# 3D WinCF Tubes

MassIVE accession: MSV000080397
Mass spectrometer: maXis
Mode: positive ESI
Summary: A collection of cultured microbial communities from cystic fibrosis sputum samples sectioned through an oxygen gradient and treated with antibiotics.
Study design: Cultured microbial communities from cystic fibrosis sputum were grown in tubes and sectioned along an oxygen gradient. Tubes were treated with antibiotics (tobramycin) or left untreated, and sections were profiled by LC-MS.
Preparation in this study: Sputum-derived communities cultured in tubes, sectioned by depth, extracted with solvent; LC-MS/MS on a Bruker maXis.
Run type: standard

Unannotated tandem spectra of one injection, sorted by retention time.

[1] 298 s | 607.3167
<peaks>
109.0043=94;
117.0686=85;
145.9841=98;
175.1181=141;
178.0769=75;
195.0541=104;
217.0503=77;
232.7653=110;
233.1315=374;
235.1370=85;
261.1444=91;
278.1894=1000;
279.1950=256;
279.2282=106;
280.1890=89;
281.1115=131;
295.0113=87;
297.9173=96;
299.1916=127;
311.1161=114;
313.2074=92;
319.1939=125;
322.9341=110;
332.0535=75;
346.7235=79;
349.9291=79;
364.1006=108;
374.8912=91;
391.8450=129;
413.1320=94;
447.1012=92;
466.9336=75;
479.0996=91;
508.9742=85;
517.2823=121;
548.3394=114
</peaks>

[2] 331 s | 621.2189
<peaks>
143.0967=82;
149.0599=59;
153.0252=76;
156.9478=94;
184.1332=83;
227.9014=81;
232.9711=83;
243.0948=64;
268.1061=57;
269.0901=83;
278.1789=63;
289.9451=56;
313.2404=91;
322.1050=1000;
323.1080=291;
324.1085=92;
326.1098=64;
332.2158=56;
370.8369=57;
384.1810=92;
393.2975=61;
412.9372=60;
438.2834=69;
450.8449=66;
459.0323=73;
467.8007=69;
467.9598=63;
474.9219=61;
477.0862=66;
498.8169=64;
507.1540=67;
512.4053=59;
543.3595=66;
565.1251=59;
578.2816=82;
601.2894=67
</peaks>

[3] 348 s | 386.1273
<peaks>
95.0833=97;
104.0088=84;
105.0657=100;
106.0624=160;
116.8492=115;
123.0518=136;
140.0645=87;
147.0838=83;
148.1030=92;
153.0736=92;
153.9243=112;
157.0451=293;
158.0207=92;
174.0594=91;
175.1575=97;
186.0862=129;
200.1060=71;
202.1047=94;
214.0847=125;
215.0920=154;
216.1315=104;
217.1058=94;
220.1392=83;
229.1074=1000;
229.1639=159;
230.1122=215;
231.1232=363;
232.1196=79;
236.9112=73;
243.1045=70;
245.1109=63;
284.1794=104;
293.0812=99;
325.3174=71;
369.0518=66;
386.1283=65
</peaks>

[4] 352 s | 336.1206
<peaks>
100.0689=79;
102.0938=71;
107.0866=84;
131.0823=91;
135.0771=46;
140.9906=47;
151.0986=84;
158.9041=100;
159.0069=75;
172.1214=55;
174.9129=63;
194.8763=47;
224.1301=48;
244.0259=72;
245.1452=76;
255.1238=59;
279.8728=56;
292.0820=47;
295.1874=58;
297.1593=59;
308.0910=139;
309.1039=137;
328.9092=32;
336.1209=1000
</peaks>

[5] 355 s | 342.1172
<peaks>
81.0642=142;
117.8808=137;
158.0943=135;
193.1209=180;
212.1047=114;
228.1022=147;
232.0015=145;
240.0721=118;
240.0949=135;
241.0971=149;
256.1042=192;
258.1030=178;
263.9951=109;
267.2317=159;
268.0976=1000;
269.0993=301;
276.1019=123;
277.0896=166;
280.0625=107;
286.1086=121;
291.1112=175;
293.8173=118;
294.1139=140;
298.0784=145;
305.0794=232;
314.0894=168;
316.0902=130;
319.0932=225;
326.0536=171;
326.0924=118;
328.1040=154;
329.1148=121;
333.1096=168;
334.0995=173;
340.0412=116;
340.1328=187
</peaks>

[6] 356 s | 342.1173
<peaks>
131.0527=80;
184.1103=83;
189.1249=67;
190.0473=81;
197.0971=69;
210.0031=94;
213.1521=83;
240.0702=107;
259.2427=72;
260.0381=80;
261.2438=77;
268.0958=1000;
269.1001=79;
282.9307=66;
285.1755=88;
285.2796=76;
291.0602=70;
298.0867=74;
299.0779=73;
305.7742=93;
306.0384=65;
311.1088=88;
314.0751=76;
316.0901=69;
319.0850=191;
322.3125=72;
328.1019=90;
329.0858=72;
333.1169=87;
333.1807=105;
334.0958=65;
339.1216=88;
340.0667=77;
342.1124=107
</peaks>

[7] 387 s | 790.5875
<peaks>
80.9658=108;
115.0702=117;
117.0883=262;
118.0902=114;
119.0969=119;
123.1135=108;
151.0056=88;
183.1339=94;
184.0713=1000;
185.0729=108;
186.0709=116;
189.0483=92;
231.1604=95;
233.1701=106;
267.2705=99;
296.0088=97;
309.2741=83;
345.2035=110;
352.2754=106;
488.8821=79;
505.8570=90;
509.3863=83;
515.9985=88;
572.4504=88;
581.2402=114;
583.1780=106;
596.0515=79;
600.8903=90;
603.3000=92;
603.5783=79;
605.5485=136;
645.0978=97;
723.0615=83;
726.5456=110;
747.1693=117;
759.0839=83
</peaks>

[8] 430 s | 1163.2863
<peaks>
104.1060=82;
134.0116=127;
153.0621=120;
175.1309=93;
211.1337=107;
223.1072=107;
242.2834=1000;
243.2894=189;
299.1567=89;
318.9696=102;
365.1359=100;
416.1631=118;
434.0861=86;
497.2288=91;
532.9330=100;
575.5076=100;
577.5027=91;
591.1980=118;
594.3488=105;
603.5193=82;
604.4377=98;
618.5112=105;
648.7935=77;
736.0817=77;
742.5571=98;
818.8748=132;
881.5583=114;
922.0045=91;
922.7182=100;
922.9949=282;
924.2647=116;
927.5917=91;
950.7289=107;
952.0472=82;
1101.0256=127;
1126.6143=93
</peaks>

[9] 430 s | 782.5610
<peaks>
98.9820=41;
102.1236=53;
104.1080=44;
172.0117=56;
179.9784=60;
183.9956=56;
184.0718=1000;
185.0665=49;
185.0856=65;
231.0997=50;
267.1728=48;
337.2531=39;
348.0938=42;
364.8435=42;
365.1435=43;
439.0912=54;
495.8246=41;
499.5765=44;
506.3575=44;
527.2075=44;
576.2041=61;
591.1207=44;
595.4930=64;
597.4834=104;
599.4844=82;
600.5001=44;
605.5379=46;
627.1086=42;
674.9877=44;
695.0110=43;
721.4937=41;
721.5811=42;
722.5184=42;
724.4924=38;
725.5480=75;
782.5674=92
</peaks>

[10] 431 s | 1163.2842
<peaks>
104.1053=108;
130.9001=102;
168.0431=80;
237.0579=86;
242.2839=1000;
243.2890=271;
329.0423=88;
356.2113=124;
365.1284=78;
371.2046=84;
395.3425=76;
477.2166=96;
504.9406=122;
518.1635=106;
559.3840=90;
601.5285=80;
634.9387=72;
660.1445=98;
673.2330=84;
762.4995=74;
818.5052=118;
839.7296=110;
853.4260=86;
853.6666=82;
867.6255=84;
898.8118=122;
908.5345=104;
922.0129=353;
922.0938=110;
923.0073=136;
996.9797=86;
1000.8438=90;
1021.0251=80;
1073.8413=88;
1160.9210=100;
1161.5172=72
</peaks>

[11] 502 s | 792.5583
<peaks>
71.0114=22;
85.0443=21;
86.0925=23;
95.0832=24;
96.0880=29;
123.1420=22;
124.9998=45;
129.1229=22;
137.1294=21;
137.9454=26;
151.1423=29;
155.0137=27;
156.9901=24;
164.0111=24;
183.9417=21;
184.0722=1000;
185.0741=110;
186.0733=56;
221.1429=24;
228.1235=21;
267.2709=27;
278.0098=21;
352.2733=23;
382.2664=24;
421.2733=29;
505.3631=22;
535.0229=22;
570.3542=25;
605.5584=104;
606.5571=33;
607.5542=35;
608.5499=23;
649.5068=39;
788.6265=35;
789.6101=76;
790.6155=58
</peaks>

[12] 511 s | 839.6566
<peaks>
86.0929=91;
97.0982=101;
111.0414=119;
123.1310=90;
133.1064=144;
184.0724=1000;
185.0763=188;
195.1203=100;
204.0951=90;
239.2390=103;
265.2429=113;
378.1421=96;
392.2574=114;
537.3660=90;
576.5089=100;
577.5206=178;
578.5264=129;
579.5060=91;
635.0737=90;
656.5885=95;
659.5774=131;
666.5046=90;
690.1631=90;
712.5368=91;
757.5627=93;
760.5353=129;
778.6129=172;
779.6120=93;
780.5435=100;
780.5818=100;
781.5502=173;
781.5991=114;
782.5733=286;
836.6068=154;
837.6124=98;
839.6547=124
</peaks>

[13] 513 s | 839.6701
<peaks>
151.9941=193;
156.1419=164;
175.1520=144;
184.0705=1000;
239.0946=195;
245.1200=172;
265.1329=138;
337.2751=184;
350.2037=141;
362.1677=138;
402.2938=218;
572.0649=207;
575.5037=161;
576.5161=236;
576.6910=167;
577.5151=483;
578.5782=221;
620.6191=141;
654.6347=147;
659.5980=138;
666.4930=149;
673.2330=158;
673.6663=178;
680.6602=207;
725.5781=201;
728.5720=135;
777.6086=152;
780.5421=218;
782.5673=405;
783.5615=221;
784.5748=241;
824.7199=147;
835.6597=210;
836.6192=190;
837.6713=302;
839.6708=259
</peaks>

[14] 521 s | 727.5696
<peaks>
86.0936=149;
120.9676=73;
125.0030=84;
146.9791=132;
147.9841=65;
184.0728=1000;
185.0703=109;
187.1422=58;
204.1158=68;
205.1282=65;
262.7653=59;
314.2824=58;
337.1396=69;
337.2697=60;
410.1140=67;
466.3911=67;
502.4995=68;
520.4977=70;
542.4886=215;
542.5228=65;
543.4948=99;
544.4973=157;
544.6109=113;
546.5518=60;
585.5028=70;
589.5450=79;
627.5385=80;
629.5795=74;
660.5933=66;
667.4950=144;
667.6218=75;
668.4977=122;
669.5015=178;
710.5601=61;
725.5574=111;
727.5703=96
</peaks>

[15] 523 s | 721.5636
<peaks>
95.0831=39;
97.0981=49;
98.9780=44;
109.0990=57;
112.1186=46;
123.1135=47;
135.1139=42;
137.1328=46;
141.1627=41;
146.9753=46;
151.1472=42;
184.0726=1000;
185.0742=79;
186.0723=42;
233.0985=43;
239.2375=42;
240.2431=46;
266.2571=41;
296.2547=55;
307.2915=44;
308.2934=68;
328.2528=53;
339.2827=59;
521.7895=40;
542.7849=43;
574.5968=39;
575.5125=77;
576.5052=106;
577.5181=532;
577.6318=41;
578.0042=43;
578.5217=299;
579.5228=188;
605.5371=98;
627.5514=51;
666.4836=58
</peaks>

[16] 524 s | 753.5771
<peaks>
62.0083=61;
86.0944=46;
93.0644=53;
115.9118=44;
124.9995=49;
139.0708=45;
145.0510=53;
146.9805=116;
149.1255=63;
164.9878=46;
184.0711=1000;
185.0785=54;
239.2390=46;
264.2648=77;
267.2767=57;
363.2882=49;
389.3101=52;
419.2426=55;
503.3201=46;
530.5309=47;
537.5682=53;
551.5032=89;
553.4963=53;
570.5233=59;
573.4821=151;
589.5073=47;
614.5781=45;
615.5580=54;
617.5473=45;
623.2811=46;
651.0891=45;
662.6441=45;
694.5174=68;
697.4802=230;
698.4844=58;
711.9691=44
</peaks>

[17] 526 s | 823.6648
<peaks>
46.0366=122;
84.0808=111;
85.0993=83;
146.9805=165;
184.0729=1000;
185.0766=153;
226.0356=103;
230.1426=87;
264.2692=104;
283.0339=99;
285.1717=96;
319.2607=96;
342.2766=106;
475.2987=101;
625.5063=90;
629.4302=87;
634.5863=123;
640.5995=122;
641.6067=144;
685.5917=92;
701.5578=90;
709.5098=92;
721.9972=115;
756.5464=92;
757.6048=104;
761.5056=97;
762.4769=90;
765.5162=90;
766.5717=108;
768.5783=120;
776.5756=104;
804.5455=89;
806.5484=90;
814.5284=92;
819.6083=90;
819.6901=115
</peaks>

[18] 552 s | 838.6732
<peaks>
92.8689=47;
146.9776=51;
183.1661=41;
184.0717=1000;
185.0740=188;
265.2657=36;
287.0045=47;
298.0953=41;
307.9679=38;
322.0055=41;
363.0764=51;
438.2921=39;
465.2077=36;
552.5175=38;
574.4878=37;
575.4957=42;
577.5247=55;
580.3729=36;
644.6332=50;
651.5314=46;
656.5688=55;
656.6023=60;
662.6344=37;
662.7572=36;
723.4921=123;
724.5086=50;
776.6048=43;
780.5787=67;
782.5708=73;
782.9842=43;
790.5675=55;
820.4404=49;
834.5924=48;
835.6082=60;
835.6249=40;
836.6041=52
</peaks>

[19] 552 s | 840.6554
<peaks>
78.0673=55;
95.0832=59;
176.7871=54;
183.8232=56;
184.0715=1000;
185.0709=67;
187.0718=59;
262.0443=55;
265.9299=56;
270.2426=63;
275.9158=65;
297.0947=72;
305.9715=59;
314.2723=127;
340.2939=63;
341.2957=56;
577.5186=90;
598.4951=62;
599.4979=61;
654.6152=120;
656.5909=89;
657.5917=66;
685.5964=65;
710.0985=57;
723.4929=129;
777.5147=57;
778.6064=92;
779.6027=72;
780.5870=84;
782.5715=122;
783.5685=66;
786.5970=62;
808.6452=56;
837.6185=83;
837.6821=58;
838.6108=58
</peaks>

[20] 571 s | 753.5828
<peaks>
117.0923=165;
146.9830=88;
149.1303=84;
155.1770=77;
157.1196=65;
176.1346=81;
184.0724=1000;
186.0832=72;
186.1239=82;
244.1654=93;
262.2115=88;
270.7033=65;
359.2566=69;
364.2854=63;
387.2878=98;
506.7913=65;
549.4950=112;
558.7363=89;
570.5080=75;
571.4578=127;
572.4688=67;
609.5238=96;
612.5449=112;
613.5432=66;
616.4510=85;
694.5155=75;
695.4674=192;
695.5391=98;
696.4693=124;
697.4779=185;
698.4888=91;
713.9489=82;
734.8954=76;
749.5978=65;
751.5155=65;
753.5862=100
</peaks>

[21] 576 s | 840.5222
<peaks>
125.0048=99;
135.9540=87;
142.1375=97;
146.9781=145;
164.0011=93;
184.0036=86;
184.0702=1000;
184.1063=87;
185.0730=176;
186.0744=90;
269.1062=99;
277.2412=89;
279.0859=226;
298.0949=105;
380.2516=87;
396.3705=90;
508.3631=102;
518.2580=97;
548.3799=90;
577.5269=180;
578.5189=170;
597.4968=112;
654.6158=102;
659.5872=133;
685.6111=93;
701.6735=89;
721.4719=93;
779.6100=99;
780.5563=152;
781.5508=93;
782.5663=122;
783.5815=102;
784.5798=90;
838.5047=111;
838.6190=89;
840.5289=145
</peaks>

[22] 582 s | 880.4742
<peaks>
104.1045=120;
118.0901=112;
146.1111=134;
184.0716=112;
219.0695=142;
231.1390=154;
260.9109=120;
266.9810=126;
268.9910=146;
282.9939=110;
283.9972=234;
303.9872=246;
305.9812=1000;
306.9814=384;
307.0160=114;
307.0765=102;
307.2250=104;
307.9771=122;
322.0088=110;
325.0888=330;
478.3113=106;
543.7719=112;
568.1915=104;
576.5288=102;
577.5020=126;
584.2196=130;
603.5352=114;
780.5362=134;
784.5641=104;
789.6058=112;
812.5894=102;
850.6635=122;
864.4017=112;
878.4897=124;
878.6709=108;
880.4773=318
</peaks>

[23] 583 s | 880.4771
<peaks>
81.0498=112;
104.1101=122;
111.0225=165;
124.9977=116;
184.0663=120;
185.0759=135;
200.9757=118;
243.2251=129;
282.9807=188;
283.9969=192;
285.9968=120;
294.2533=143;
303.9849=112;
304.0938=141;
305.9796=1000;
306.9816=182;
307.0836=116;
309.1481=114;
326.0956=114;
327.0692=143;
381.0083=131;
382.1616=167;
410.1386=133;
455.2285=137;
551.0417=116;
563.2657=161;
575.4934=125;
576.5109=112;
579.5206=114;
603.5461=171;
625.5316=143;
699.5117=143;
758.5645=200;
780.5469=184;
878.5037=112;
880.4745=212
</peaks>

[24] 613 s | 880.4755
<peaks>
101.0615=107;
111.0810=103;
113.0677=113;
142.1019=116;
156.1914=116;
157.1045=113;
175.1596=103;
178.0577=160;
184.0725=101;
240.2483=160;
263.0810=116;
281.9821=103;
283.9957=197;
286.9904=122;
289.0383=101;
305.9773=1000;
306.0222=103;
306.9781=250;
307.0751=99;
307.9761=122;
483.2886=107;
511.3010=177;
512.1887=95;
518.2983=113;
535.1392=105;
577.5216=115;
603.5291=153;
605.5532=181;
735.4536=101;
757.5187=97;
760.3863=120;
760.5727=103;
778.5389=111;
808.5723=109;
811.6084=116;
880.4740=315
</peaks>

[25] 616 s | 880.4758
<peaks>
169.8878=150;
184.0681=117;
185.0755=147;
263.0874=158;
267.9959=336;
268.0374=124;
278.1884=119;
281.9811=158;
283.9941=130;
284.9940=113;
287.2060=113;
300.0956=115;
303.9822=108;
305.9799=1000;
307.9760=135;
335.1567=115;
336.2129=137;
369.4098=115;
380.0071=111;
381.1461=167;
407.0999=113;
494.4348=128;
494.9521=147;
505.3462=113;
576.7520=128;
579.2324=108;
603.5251=145;
626.5252=158;
632.5804=128;
723.4607=135;
766.5380=108;
780.5461=195;
810.5851=150;
844.5219=121;
855.5338=130;
880.4642=397
</peaks>

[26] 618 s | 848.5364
<peaks>
78.0198=87;
86.0929=183;
146.9803=231;
161.0788=93;
164.0010=116;
184.0703=1000;
184.1033=74;
185.0733=229;
243.2062=99;
279.0875=122;
297.0969=169;
348.1437=117;
381.1632=76;
382.1921=77;
439.2198=79;
575.5213=117;
597.4822=249;
598.4888=120;
599.4899=108;
600.5163=83;
662.6063=163;
721.4749=494;
722.4791=123;
740.9861=86;
776.1503=80;
780.5494=534;
781.5557=484;
782.5616=138;
783.5680=94;
788.5202=144;
790.5214=77;
794.6025=79;
808.0009=179;
845.6148=250;
846.6020=222;
848.5355=133
</peaks>

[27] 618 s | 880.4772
<peaks>
72.8814=117;
156.1367=161;
184.0682=153;
207.9938=110;
232.1160=132;
261.0761=117;
269.0005=119;
279.0845=130;
284.9936=130;
302.9227=155;
305.9788=1000;
306.9799=268;
307.9837=236;
313.1767=119;
343.2370=117;
381.1573=176;
382.1688=146;
388.1535=113;
399.1679=115;
431.1870=108;
434.5164=110;
437.2057=138;
451.2708=113;
458.2272=106;
575.4783=134;
593.2291=115;
598.5427=123;
603.5216=117;
604.5659=123;
661.6306=106;
681.2921=110;
780.5491=185;
810.6014=170;
825.7086=146;
851.5210=108;
880.4725=314
</peaks>

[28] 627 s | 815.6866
<peaks>
98.8732=42;
146.9798=40;
154.0301=37;
155.9978=46;
161.1344=55;
184.0721=1000;
185.0751=176;
198.0804=53;
207.9964=104;
209.0014=37;
215.1502=43;
252.2690=175;
253.2660=64;
264.2693=239;
265.2706=56;
282.2787=59;
410.3597=39;
577.5167=42;
578.4964=40;
616.5983=126;
617.6064=46;
627.5413=41;
630.5777=38;
634.6122=144;
635.5974=43;
635.6315=63;
644.5192=40;
660.4453=48;
697.4960=44;
758.5764=43;
760.5568=58;
782.5527=49;
796.6724=76;
797.6545=56;
797.7035=40;
811.5945=61
</peaks>

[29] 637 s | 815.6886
<peaks>
68.0688=49;
86.0962=51;
87.0415=57;
108.9979=47;
117.0877=43;
120.9641=86;
124.9954=47;
125.1310=45;
135.1163=47;
179.1073=54;
184.0709=1000;
185.0764=64;
185.1516=44;
203.1285=50;
208.0069=55;
218.9256=47;
227.1968=57;
264.2700=210;
265.2736=111;
363.2466=43;
370.3681=59;
457.2824=44;
598.4753=61;
604.5947=51;
616.5994=64;
617.6089=143;
618.6066=55;
634.6210=49;
635.6223=61;
783.5475=71;
796.6648=64;
797.6634=47;
812.5097=60;
812.6143=75;
813.5328=86;
813.5873=48
</peaks>

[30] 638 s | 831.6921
<peaks>
104.0999=98;
117.0941=98;
146.9785=95;
148.0664=110;
175.1255=84;
184.0723=1000;
185.0780=84;
204.1642=128;
233.1683=123;
273.9970=116;
333.2818=103;
341.1888=93;
355.0638=86;
412.3716=112;
471.3673=91;
513.4045=84;
577.5017=82;
625.5074=84;
628.5427=81;
647.4971=88;
647.6058=89;
649.5198=84;
650.5816=95;
651.6063=82;
660.5883=103;
689.6407=82;
763.5110=96;
769.4695=102;
773.5195=81;
774.4515=102;
827.6409=93;
828.6077=88;
829.5236=81;
829.5637=91;
829.6953=107;
831.6962=149
</peaks>
